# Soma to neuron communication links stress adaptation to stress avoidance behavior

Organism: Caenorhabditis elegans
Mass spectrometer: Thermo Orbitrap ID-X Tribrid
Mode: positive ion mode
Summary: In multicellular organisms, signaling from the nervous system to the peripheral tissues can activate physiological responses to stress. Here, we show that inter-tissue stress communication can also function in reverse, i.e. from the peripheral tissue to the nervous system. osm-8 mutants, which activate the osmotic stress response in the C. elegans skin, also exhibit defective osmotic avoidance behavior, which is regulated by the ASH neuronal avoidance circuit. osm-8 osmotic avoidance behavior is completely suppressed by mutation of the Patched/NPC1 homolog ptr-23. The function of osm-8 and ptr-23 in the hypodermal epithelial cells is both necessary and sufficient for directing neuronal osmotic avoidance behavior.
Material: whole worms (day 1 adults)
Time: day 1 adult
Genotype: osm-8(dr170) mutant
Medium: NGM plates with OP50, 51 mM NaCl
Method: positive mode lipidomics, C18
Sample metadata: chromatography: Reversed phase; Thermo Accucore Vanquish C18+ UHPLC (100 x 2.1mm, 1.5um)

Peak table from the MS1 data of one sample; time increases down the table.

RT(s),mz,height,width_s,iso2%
214,796.9872,6.8e5,9,-
214,352.3210,5.7e5,9,-
214,886.5437,4.6e5,38,-
214,337.2737,3.7e5,23,-
214,884.5279,3.6e5,40,-
214,614.4838,3.0e5,40,-
214,666.4347,2.9e5,9,-
214,746.9792,2.8e5,20,-
214,275.2580,2.7e5,9,-
214,831.5532,2.5e5,20,-
214,398.3628,2.0e5,15,-
214,439.3793,1.7e5,64,-
214,384.3472,1.6e5,47,-
214,476.3216,1.5e5,84,-
214,882.5124,1.5e5,65,-
214,458.3840,1.4e5,41,-
214,423.3469,1.4e5,29,-
214,554.7043,1.3e5,12,-
214,470.3838,1.2e5,87,-
214,556.4570,1.2e5,20,-
214,468.4046,1.1e5,12,-
214,458.3476,1.1e5,12,-
214,908.5266,1.0e5,29,-
214,383.2425,9.6e4,15,-
215,608.3923,7.3e5,12,-
215,664.4193,5.5e5,11,-
215,288.2533,3.5e5,111,-
215,746.4600,3.1e5,12,-
215,748.4751,2.9e5,20,-
215,446.3476,2.8e5,9,-
215,335.2944,2.4e5,17,-
215,724.4383,2.3e5,6,-
215,872.5286,2.2e5,27,-
215,900.5229,2.0e5,50,-
215,411.3104,1.9e5,6,-
215,337.3100,1.9e5,15,-
215,554.3448,1.5e5,8,-
215,442.3890,1.4e5,125,-
215,846.5128,1.4e5,55,-
215,449.3988,1.1e5,11,-
215,644.3918,1.1e5,11,-
217,712.4144,6.3e5,14,-
217,570.4575,3.6e5,50,-
217,426.3941,2.7e5,41,-
217,903.5419,2.4e5,40,-
217,658.5099,2.2e5,43,-
217,407.3518,1.8e5,26,-
217,870.5130,1.4e5,44,-
217,311.2580,1.4e5,24,-
217,297.2788,1.2e5,18,-
217,472.3997,1.2e5,38,-
217,500.4310,1.2e5,38,-
217,595.3800,1.1e5,11,-
217,660.3865,1.0e5,15,-
218,604.3607,8.6e5,9,-
218,447.3104,5.6e5,9,-
218,866.5170,2.2e5,44,-
218,552.3285,2.1e5,11,-
218,674.4020,2.0e5,67,-
218,854.5173,1.8e5,23,-
218,810.4917,1.7e5,24,-
218,720.4443,1.4e5,9,-
218,466.4253,1.3e5,20,-
218,862.5431,1.3e5,27,-
218,349.3100,1.2e5,26,-
218,465.0613,1.2e5,8,-
218,367.3205,1.1e5,43,-
220,868.5330,5.5e5,32,-
220,674.4393,5.3e5,12,-
220,484.3155,5.1e5,14,-
220,929.1150,3.5e5,8,-
220,874.5226,2.8e5,20,-
220,636.4245,2.6e5,17,-
220,456.4046,2.1e5,35,-
220,680.4497,1.7e5,11,-
220,860.5271,1.7e5,36,-
220,580.3602,1.5e5,14,-
220,486.4155,1.1e5,24,-
221,844.5412,8.1e5,8,-
221,563.3639,6.5e5,6,-
221,619.7461,5.1e5,8,-
221,526.4313,4.7e5,40,-
221,902.5385,4.3e5,41,-
221,381.3361,2.5e5,46,-
221,706.4281,2.5e5,21,-
221,353.3050,2.2e5,29,-
221,932.5490,2.1e5,21,-
221,784.4755,1.9e5,40,-
221,948.5440,1.7e5,23,-
221,914.5387,1.7e5,27,-
221,788.4706,1.6e5,27,-
221,405.5243,1.5e5,11,-
221,351.3256,1.4e5,29,-
221,859.5528,1.3e5,52,-
221,570.4729,9.6e4,11,-
223,482.4050,4.8e5,75,22
223,850.5225,4.0e5,18,-
223,716.3558,2.9e5,9,-
223,904.5538,2.6e5,46,-
223,842.5175,2.3e5,36,-
